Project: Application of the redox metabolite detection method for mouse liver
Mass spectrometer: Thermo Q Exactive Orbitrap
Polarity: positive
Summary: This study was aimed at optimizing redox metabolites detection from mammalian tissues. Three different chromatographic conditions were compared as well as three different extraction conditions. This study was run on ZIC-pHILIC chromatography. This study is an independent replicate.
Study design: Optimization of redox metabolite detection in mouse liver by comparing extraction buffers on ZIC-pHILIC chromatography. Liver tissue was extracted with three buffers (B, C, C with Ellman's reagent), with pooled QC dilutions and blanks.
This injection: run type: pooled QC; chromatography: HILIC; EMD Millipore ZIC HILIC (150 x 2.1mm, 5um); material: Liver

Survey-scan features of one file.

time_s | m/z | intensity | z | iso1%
457 | 197.975 | 6.6e4 | - | -
457 | 251.988 | 4.9e4 | - | -
457 | 269.149 | 3.7e4 | - | -
457 | 147.076 | 3.1e4 | - | -
457 | 135.080 | 3.1e4 | - | -
457 | 256.069 | 3.0e4 | - | -
457 | 261.144 | 2.9e4 | - | -
457 | 143.107 | 2.8e4 | - | -
457 | 202.922 | 2.5e4 | - | -
458 | 128.107 | 5.2e4 | - | -
458 | 218.987 | 4.4e4 | - | -
460 | 201.087 | 4.5e4 | - | -
461 | 212.999 | 6.9e4 | - | -
461 | 118.123 | 5.6e4 | - | -
461 | 171.076 | 3.6e4 | - | -
461 | 138.091 | 2.9e4 | - | -
463 | 276.144 | 2.5e5 | 1 | 16
463 | 189.087 | 8.2e4 | - | -
463 | 128.071 | 6.1e4 | - | -
463 | 234.982 | 5.1e4 | - | -
463 | 170.964 | 3.6e4 | - | -
463 | 404.042 | 3.2e4 | - | -
463 | 204.134 | 3.1e4 | - | -
463 | 556.441 | 2.8e4 | - | -
463 | 426.024 | 2.8e4 | - | -
463 | 230.102 | 2.6e4 | - | -
464 | 132.102 | 2.5e5 | - | -
464 | 144.066 | 2.0e5 | - | -
464 | 122.081 | 1.7e5 | - | -
464 | 172.133 | 8.4e4 | - | -
464 | 149.117 | 6.4e4 | - | -
464 | 177.087 | 6.3e4 | - | -
464 | 306.154 | 4.7e4 | - | -
464 | 229.118 | 3.4e4 | - | -
464 | 231.170 | 3.0e4 | - | -
464 | 220.133 | 2.7e4 | - | -
464 | 240.078 | 2.7e4 | - | -
464 | 248.149 | 2.6e4 | - | -
464 | 238.180 | 2.5e4 | - | -
464 | 157.134 | 2.4e4 | - | -
464 | 277.237 | 2.3e4 | - | -
466 | 377.031 | 6.0e4 | - | -
466 | 266.961 | 4.4e4 | - | -
466 | 168.123 | 3.5e4 | - | -
466 | 464.143 | 3.2e4 | - | -
466 | 169.170 | 3.1e4 | - | -
466 | 106.086 | 2.5e4 | - | -
466 | 422.028 | 2.4e4 | - | -
466 | 229.199 | 2.3e4 | - | -
467 | 229.154 | 1.3e5 | - | -
467 | 395.017 | 4.4e4 | - | -
467 | 113.060 | 4.3e4 | - | -
467 | 177.091 | 4.3e4 | - | -
467 | 403.010 | 4.3e4 | - | -
467 | 288.203 | 4.1e4 | - | -
467 | 272.955 | 3.1e4 | - | -
467 | 285.200 | 2.5e4 | - | -
469 | 332.145 | 2.0e5 | 1 | 15
469 | 377.203 | 8.8e4 | - | -
469 | 190.144 | 8.7e4 | - | -
469 | 270.958 | 8.3e4 | - | -
469 | 399.013 | 5.7e4 | - | -
469 | 224.977 | 4.8e4 | - | -
469 | 350.101 | 4.6e4 | - | -
470 | 354.127 | 1.2e5 | - | -
470 | 146.092 | 5.6e4 | - | -
470 | 262.128 | 4.7e4 | - | -
472 | 162.102 | 1.6e5 | - | -
472 | 173.092 | 1.2e5 | - | -
472 | 304.139 | 1.1e5 | - | -
472 | 249.108 | 7.5e4 | - | -
472 | 80.948 | 5.1e4 | - | -
472 | 621.439 | 3.5e4 | - | -
472 | 169.122 | 3.2e4 | - | -
472 | 333.086 | 3.2e4 | - | -
472 | 220.177 | 2.8e4 | - | -
472 | 405.299 | 2.8e4 | - | -
473 | 260.197 | 4.5e4 | - | -
473 | 148.982 | 4.5e4 | - | -
473 | 232.118 | 3.9e4 | - | -
473 | 546.464 | 3.7e4 | - | -
473 | 85.028 | 3.2e4 | - | -
473 | 656.581 | 2.9e4 | - | -
473 | 155.154 | 2.8e4 | - | -
473 | 170.118 | 2.7e4 | - | -
475 | 162.122 | 2.4e5 | - | -
475 | 162.167 | 2.2e5 | - | -
475 | 288.144 | 9.6e4 | - | -
475 | 352.153 | 8.1e4 | - | -
475 | 367.022 | 7.0e4 | - | -
475 | 147.022 | 5.2e4 | - | -
475 | 142.123 | 5.2e4 | - | -
475 | 220.081 | 4.8e4 | - | -
475 | 332.005 | 4.3e4 | - | -
475 | 530.997 | 4.1e4 | - | -
475 | 298.346 | 3.6e4 | - | -
475 | 90.013 | 3.0e4 | - | -
475 | 178.131 | 2.9e4 | - | -
476 | 137.046 | 2.3e5 | - | -
476 | 89.035 | 1.4e5 | - | -
476 | 232.154 | 1.0e5 | - | -
476 | 405.569 | 9.8e4 | - | -
476 | 203.066 | 8.2e4 | - | -
476 | 260.074 | 7.2e4 | - | -
476 | 414.006 | 6.8e4 | - | -
476 | 178.036 | 6.3e4 | - | -
476 | 854.093 | 6.2e4 | - | -
476 | 512.415 | 5.5e4 | - | -
476 | 172.097 | 5.3e4 | - | -
476 | 248.124 | 5.0e4 | - | -
476 | 400.254 | 5.0e4 | - | -
476 | 103.039 | 4.2e4 | - | -
476 | 157.170 | 4.2e4 | - | -
476 | 200.164 | 4.2e4 | - | -
476 | 142.086 | 4.2e4 | - | -
476 | 251.046 | 4.1e4 | - | -
476 | 225.048 | 3.9e4 | - | -
476 | 577.413 | 3.7e4 | - | -
476 | 210.196 | 3.6e4 | - | -
476 | 162.338 | 3.6e4 | - | -
476 | 452.394 | 3.1e4 | - | -
476 | 181.122 | 3.0e4 | - | -
476 | 332.999 | 2.9e4 | - | -
476 | 180.159 | 2.8e4 | - | -
476 | 372.319 | 2.4e4 | - | -
478 | 162.057 | 1.7e5 | - | -
478 | 162.124 | 1.7e5 | - | -
478 | 244.129 | 1.3e5 | - | -
478 | 102.091 | 8.1e4 | - | -
478 | 376.196 | 5.4e4 | - | -
478 | 329.077 | 4.7e4 | - | -
478 | 75.093 | 4.6e4 | - | -
478 | 213.123 | 4.5e4 | - | -
478 | 488.300 | 4.5e4 | - | -
478 | 99.055 | 3.9e4 | - | -
478 | 477.397 | 3.5e4 | - | -
478 | 168.138 | 3.5e4 | - | -
478 | 580.322 | 3.2e4 | - | -
478 | 91.054 | 3.1e4 | - | -
478 | 86.096 | 3.1e4 | - | -
478 | 90.014 | 3.0e4 | - | -
478 | 224.113 | 3.0e4 | - | -
478 | 169.086 | 3.0e4 | - | -
478 | 157.097 | 2.9e4 | - | -
478 | 143.107 | 2.9e4 | - | -
478 | 111.055 | 2.6e4 | - | -
478 | 186.076 | 2.4e4 | - | -
479 | 832.114 | 1.6e5 | 1 | 35
479 | 320.170 | 1.3e5 | - | -
479 | 211.019 | 7.6e4 | - | -
479 | 162.090 | 4.8e4 | - | -
479 | 535.264 | 3.5e4 | - | -
479 | 600.467 | 3.0e4 | - | -
481 | 332.170 | 1.7e5 | 1 | 26
481 | 162.169 | 1.3e5 | - | -
481 | 162.059 | 1.1e5 | - | -
481 | 246.144 | 6.7e4 | - | -
481 | 289.139 | 5.8e4 | - | -
481 | 269.110 | 5.6e4 | - | -
481 | 216.018 | 5.0e4 | - | -
481 | 161.130 | 4.8e4 | - | -
481 | 424.543 | 3.9e4 | - | -
481 | 154.086 | 3.8e4 | - | -
481 | 408.368 | 3.8e4 | - | -
481 | 135.080 | 3.5e4 | - | -
481 | 252.123 | 3.4e4 | - | -
481 | 396.985 | 2.8e4 | - | -
481 | 188.129 | 2.6e4 | - | -
481 | 341.397 | 2.5e4 | - | -
482 | 213.063 | 6.3e4 | - | -
482 | 134.027 | 5.6e4 | - | -
482 | 333.010 | 5.5e4 | - | -
482 | 385.154 | 5.1e4 | - | -
482 | 416.555 | 4.6e4 | - | -
482 | 88.022 | 3.9e4 | - | -
482 | 107.070 | 3.3e4 | - | -
484 | 144.102 | 2.5e5 | - | -
484 | 197.090 | 2.3e5 | - | -
484 | 274.187 | 2.0e5 | 1 | 12
484 | 362.969 | 1.6e5 | - | -
484 | 596.217 | 1.3e5 | 1 | 29
484 | 183.162 | 1.3e5 | - | -
484 | 190.118 | 1.2e5 | - | -
484 | 166.053 | 9.2e4 | - | -
484 | 160.127 | 8.9e4 | - | -
484 | 429.092 | 8.4e4 | - | -
484 | 423.084 | 7.9e4 | - | -
484 | 203.103 | 6.9e4 | - | -
484 | 447.050 | 6.6e4 | - | -
484 | 300.994 | 6.2e4 | - | -
484 | 185.159 | 6.0e4 | - | -
484 | 369.213 | 5.1e4 | - | -
484 | 238.967 | 5.1e4 | - | -
484 | 426.210 | 4.4e4 | - | -
484 | 230.096 | 3.1e4 | - | -
484 | 211.169 | 3.0e4 | - | -
484 | 190.035 | 3.0e4 | - | -
484 | 159.157 | 2.9e4 | - | -
484 | 81.045 | 2.4e4 | - | -
485 | 302.087 | 1.6e5 | - | -
485 | 323.012 | 1.1e5 | - | -
485 | 339.027 | 1.0e5 | - | -
485 | 132.077 | 8.6e4 | - | -
485 | 359.204 | 5.4e4 | - | -
485 | 225.196 | 4.5e4 | - | -
485 | 112.076 | 4.0e4 | - | -
485 | 420.154 | 3.5e4 | - | -
485 | 317.032 | 3.1e4 | - | -
487 | 292.115 | 6.5e4 | - | -
487 | 173.021 | 5.7e4 | - | -
487 | 196.982 | 5.4e4 | - | -
487 | 204.098 | 5.0e4 | - | -
487 | 261.144 | 2.8e4 | - | -
488 | 291.021 | 1.3e5 | - | -
488 | 274.110 | 5.8e4 | - | -
488 | 275.123 | 5.5e4 | - | -
490 | 565.999 | 7.7e4 | - | -
490 | 127.050 | 7.5e4 | - | -
490 | 342.131 | 7.3e4 | - | -
490 | 74.099 | 7.2e4 | - | -
490 | 156.102 | 5.4e4 | - | -
490 | 168.077 | 4.9e4 | - | -
490 | 162.997 | 4.2e4 | - | -
490 | 348.070 | 3.3e4 | - | -
490 | 184.181 | 2.7e4 | - | -
490 | 247.227 | 2.6e4 | - | -
490 | 155.154 | 2.4e4 | - | -
491 | 131.081 | 2.5e5 | - | -
491 | 203.139 | 6.6e4 | - | -
491 | 357.282 | 4.4e4 | - | -
491 | 518.432 | 4.0e4 | - | -
491 | 244.190 | 3.1e4 | - | -
491 | 355.284 | 2.9e4 | - | -
491 | 86.096 | 2.6e4 | - | -
493 | 618.058 | 1.1e5 | - | -
493 | 270.119 | 4.7e4 | - | -
493 | 640.039 | 4.3e4 | - | -
493 | 117.139 | 3.8e4 | - | -
493 | 226.159 | 3.6e4 | - | -
494 | 203.015 | 9.4e4 | - | -
494 | 246.181 | 8.2e4 | - | -
494 | 147.076 | 4.5e4 | - | -
494 | 428.036 | 3.3e4 | - | -
494 | 157.134 | 3.0e4 | - | -
494 | 232.154 | 2.4e4 | - | -
496 | 854.158 | 1.1e5 | - | -
496 | 291.155 | 4.3e4 | - | -
496 | 214.253 | 2.5e4 | - | -
497 | 155.118 | 4.0e4 | - | -
497 | 236.998 | 3.9e4 | - | -
497 | 186.149 | 3.6e4 | - | -
497 | 287.221 | 2.8e4 | - | -
499 | 236.014 | 2.0e5 | - | -
499 | 118.091 | 6.1e4 | - | -
499 | 144.927 | 5.7e4 | - | -
499 | 280.104 | 3.1e4 | - | -
499 | 251.988 | 2.9e4 | - | -
499 | 298.141 | 2.9e4 | - | -
499 | 684.611 | 2.3e4 | - | -
500 | 277.089 | 9.0e4 | - | -
500 | 435.300 | 6.6e4 | - | -
500 | 201.016 | 5.9e4 | - | -
500 | 332.170 | 4.2e4 | - | -
500 | 232.169 | 4.1e4 | - | -
500 | 312.105 | 3.5e4 | - | -
500 | 222.998 | 3.2e4 | - | -
500 | 471.104 | 2.8e4 | - | -
500 | 160.181 | 2.6e4 | - | -
500 | 220.177 | 2.6e4 | - | -
502 | 139.123 | 1.8e5 | - | -
502 | 344.088 | 1.6e5 | - | -
502 | 178.107 | 1.2e5 | - | -
502 | 164.067 | 6.5e4 | - | -
502 | 272.112 | 6.3e4 | - | -
502 | 118.083 | 5.0e4 | - | -
502 | 417.040 | 3.5e4 | - | -
502 | 621.439 | 3.1e4 | - | -
502 | 422.105 | 3.0e4 | - | -
502 | 306.300 | 2.9e4 | - | -
502 | 237.170 | 2.8e4 | - | -
502 | 198.112 | 2.8e4 | - | -
502 | 335.181 | 2.8e4 | - | -
502 | 173.154 | 2.7e4 | - | -
502 | 612.181 | 2.6e4 | - | -
502 | 217.107 | 2.5e4 | - | -
503 | 151.112 | 3.6e4 | - | -
503 | 168.123 | 3.0e4 | - | -
503 | 141.139 | 2.9e4 | - | -
503 | 141.066 | 2.9e4 | - | -
503 | 422.337 | 2.9e4 | - | -
503 | 103.131 | 2.4e4 | - | -
505 | 366.070 | 4.2e4 | - | -
505 | 208.191 | 3.4e4 | - | -
505 | 222.005 | 3.4e4 | - | -
505 | 210.196 | 3.0e4 | - | -
505 | 236.113 | 2.9e4 | - | -
505 | 408.368 | 2.8e4 | - | -
505 | 109.101 | 2.7e4 | - | -
505 | 255.008 | 2.7e4 | - | -
506 | 378.150 | 1.9e5 | 1 | 18
506 | 139.018 | 1.2e5 | - | -
506 | 180.978 | 7.3e4 | - | -
506 | 185.963 | 6.5e4 | - | -
506 | 557.246 | 3.9e4 | - | -
506 | 190.050 | 3.9e4 | - | -
506 | 537.355 | 3.6e4 | - | -
506 | 143.040 | 3.4e4 | - | -
506 | 185.092 | 2.7e4 | - | -
508 | 406.132 | 2.2e5 | 1 | 21
508 | 357.213 | 5.4e4 | - | -
508 | 399.080 | 3.7e4 | - | -
508 | 165.001 | 2.8e4 | - | -
509 | 250.051 | 2.3e5 | - | -
509 | 521.381 | 1.3e5 | 1 | 34
509 | 549.413 | 5.2e4 | - | -
509 | 193.095 | 5.1e4 | - | -
509 | 216.066 | 4.7e4 | - | -
509 | 457.158 | 4.3e4 | - | -
509 | 154.134 | 4.2e4 | - | -
509 | 233.174 | 4.1e4 | - | -
509 | 249.037 | 4.0e4 | - | -
511 | 400.132 | 2.3e5 | 1 | 12
511 | 202.069 | 1.5e5 | - | -
511 | 280.092 | 1.2e5 | - | -
511 | 188.176 | 1.0e5 | - | -
511 | 183.149 | 9.1e4 | - | -
511 | 148.097 | 8.8e4 | - | -
511 | 256.090 | 6.3e4 | - | -
511 | 257.003 | 5.4e4 | - | -
511 | 385.003 | 4.7e4 | - | -
511 | 263.011 | 3.4e4 | - | -
511 | 200.103 | 3.3e4 | - | -
511 | 425.287 | 3.2e4 | - | -
511 | 142.086 | 2.9e4 | - | -
511 | 509.323 | 2.9e4 | - | -
511 | 403.014 | 2.7e4 | - | -
511 | 499.205 | 2.7e4 | - | -
511 | 339.131 | 2.4e4 | - | -
511 | 345.003 | 2.3e4 | - | -
512 | 134.081 | 1.7e5 | - | -
512 | 176.128 | 1.3e5 | - | -
512 | 323.000 | 7.6e4 | - | -
512 | 203.041 | 6.3e4 | - | -
512 | 459.069 | 5.7e4 | - | -
512 | 230.006 | 3.4e4 | - | -
512 | 253.180 | 3.3e4 | - | -
514 | 174.087 | 2.3e5 | - | -
514 | 141.999 | 1.4e5 | - | -
514 | 493.350 | 1.2e5 | 1 | 38
514 | 463.145 | 9.5e4 | - | -
514 | 389.239 | 5.0e4 | - | -
514 | 215.064 | 4.7e4 | - | -
514 | 399.032 | 4.0e4 | - | -
514 | 219.018 | 3.8e4 | - | -
514 | 413.265 | 3.7e4 | - | -
515 | 332.095 | 2.2e5 | - | -
515 | 129.066 | 1.9e5 | - | -
515 | 310.113 | 1.5e5 | - | -
515 | 377.050 | 1.5e5 | - | -
515 | 286.139 | 1.4e5 | - | -
515 | 306.029 | 1.4e5 | - | -
515 | 298.096 | 1.4e5 | - | -
515 | 281.029 | 1.2e5 | - | -
515 | 230.027 | 1.1e5 | - | -
515 | 74.098 | 1.0e5 | - | -
515 | 234.133 | 9.8e4 | - | -
515 | 234.108 | 7.5e4 | - | -
515 | 274.092 | 7.4e4 | - | -
515 | 181.028 | 7.4e4 | - | -
515 | 203.043 | 7.2e4 | - | -
515 | 495.075 | 6.8e4 | - | -
515 | 303.068 | 6.7e4 | - | -
515 | 123.988 | 6.1e4 | - | -
515 | 292.102 | 5.9e4 | - | -
515 | 203.045 | 5.7e4 | - | -
515 | 320.170 | 5.6e4 | - | -
515 | 453.052 | 5.2e4 | - | -
515 | 297.004 | 4.5e4 | - | -
515 | 402.140 | 3.8e4 | - | -
515 | 206.067 | 3.7e4 | - | -
515 | 437.075 | 3.6e4 | - | -
515 | 400.253 | 3.1e4 | - | -
515 | 120.102 | 2.8e4 | - | -
517 | 407.075 | 2.4e5 | - | -
517 | 221.110 | 2.3e5 | - | -
517 | 431.070 | 1.8e5 | - | -
517 | 397.078 | 1.4e5 | - | -
517 | 221.063 | 1.2e5 | - | -
517 | 233.149 | 1.1e5 | - | -
517 | 275.135 | 7.3e4 | - | -
517 | 406.079 | 6.6e4 | - | -
517 | 260.160 | 6.6e4 | - | -
517 | 323.021 | 6.3e4 | - | -
517 | 159.076 | 4.4e4 | - | -
517 | 153.091 | 4.0e4 | - | -
517 | 416.079 | 3.5e4 | - | -
517 | 195.088 | 3.2e4 | - | -
517 | 496.339 | 3.2e4 | - | -
518 | 302.070 | 1.7e5 | - | -
518 | 235.021 | 8.2e4 | - | -
